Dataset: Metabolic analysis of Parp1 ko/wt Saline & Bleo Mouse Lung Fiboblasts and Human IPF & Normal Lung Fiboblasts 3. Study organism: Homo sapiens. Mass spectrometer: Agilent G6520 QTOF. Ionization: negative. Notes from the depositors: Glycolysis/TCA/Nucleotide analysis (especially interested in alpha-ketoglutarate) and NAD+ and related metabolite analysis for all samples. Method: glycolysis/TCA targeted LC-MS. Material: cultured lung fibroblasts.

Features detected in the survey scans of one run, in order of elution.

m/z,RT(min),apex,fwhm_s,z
709.944,29.90,5.3e2,23,-
317.094,29.91,6.1e2,11,-
197.807,29.95,6.6e2,75,-
177.042,29.96,1.0e3,26,-
269.246,29.98,1.1e3,9,-
305.023,29.98,7.9e2,17,-
329.092,29.98,6.5e2,12,-
223.019,29.98,6.0e2,9,-
380.990,29.98,5.2e2,12,-
1036.043,30.00,5.3e2,36,-
969.000,30.00,5.0e2,19,-
176.988,30.03,7.6e2,27,-
279.161,30.03,6.8e2,27,-
192.911,30.03,6.0e2,23,-
712.484,30.05,7.9e2,9,-
211.065,30.05,6.3e2,9,-
272.880,30.06,9.3e2,8,-
330.915,30.06,5.3e2,9,-
286.099,30.06,5.3e2,11,-
423.089,30.08,8.1e2,38,-
257.238,30.08,5.5e2,11,-
276.048,30.10,6.3e2,57,-
181.009,30.10,4.9e2,5,-
897.012,30.11,7.7e2,18,-
112.985,30.11,7.5e2,57,-
345.011,30.11,5.6e2,46,-
130.089,30.11,5.5e2,9,-
255.826,30.11,5.0e2,16,-
305.016,30.13,7.7e2,12,-
316.059,30.13,7.2e2,38,-
711.962,30.13,4.9e2,12,-
242.218,30.14,7.3e2,23,-
725.992,30.14,5.8e2,35,-
142.019,30.14,5.5e2,26,-
257.817,30.14,5.0e2,16,-
288.905,30.14,5.0e2,10,-
152.932,30.14,5.0e2,22,-
271.157,30.16,7.6e2,48,-
312.905,30.16,5.3e2,43,-
271.088,30.18,8.5e2,12,-
173.957,30.18,7.4e2,46,-
435.081,30.19,8.1e2,65,-
723.482,30.19,6.6e2,14,-
195.033,30.21,8.1e2,38,-
134.998,30.21,5.5e2,48,-
223.019,30.23,8.1e2,10,-
305.021,30.23,8.0e2,14,-
199.170,30.23,7.8e2,21,-
329.092,30.23,5.8e2,11,-
357.931,30.24,7.3e2,36,-
183.006,30.24,7.3e2,49,-
1010.022,30.24,5.8e2,17,-
174.989,30.26,9.7e2,14,-
305.246,30.26,8.2e2,37,-
709.936,30.26,6.1e2,18,-
152.929,30.26,5.9e2,13,-
593.975,30.26,5.8e2,5,-
487.293,30.26,5.3e2,17,-
390.820,30.28,5.9e2,5,-
211.063,30.28,5.5e2,10,-
858.975,30.28,4.9e2,44,-
209.067,30.29,7.8e2,19,-
187.096,30.29,5.2e2,39,-
417.073,30.31,9.0e2,108,-
150.933,30.31,7.6e2,35,-
310.991,30.31,5.8e2,10,-
388.128,30.33,6.7e2,48,-
312.908,30.33,5.3e2,26,-
279.231,30.34,5.8e2,39,-
726.507,30.34,5.4e2,16,-
780.029,30.36,9.6e2,5,-
192.958,30.36,6.3e2,12,-
1006.977,30.36,5.7e2,21,-
299.001,30.38,8.2e2,88,-
272.883,30.38,7.0e2,57,-
250.041,30.38,6.9e2,12,-
984.998,30.38,6.4e2,17,-
262.064,30.38,6.1e2,14,-
181.006,30.38,5.4e2,23,-
882.019,30.38,5.2e2,36,-
196.903,30.39,9.3e2,17,-
713.491,30.39,7.2e2,22,-
174.991,30.41,8.6e2,20,-
969.003,30.41,5.9e2,16,-
608.100,30.43,6.8e2,45,-
225.078,30.43,6.3e2,26,-
255.822,30.43,5.7e2,22,-
195.029,30.43,5.6e2,7,-
257.235,30.43,5.5e2,10,-
228.205,30.43,5.0e2,13,-
388.816,30.43,4.9e2,17,-
796.027,30.44,7.2e2,10,-
828.985,30.44,6.5e2,17,-
258.920,30.46,1.1e3,66,-
725.502,30.46,6.3e2,5,-
423.094,30.46,6.0e2,11,-
345.089,30.48,1.0e3,19,-
113.021,30.48,5.6e2,18,-
191.022,30.48,5.1e2,31,-
262.060,30.49,9.6e2,22,-
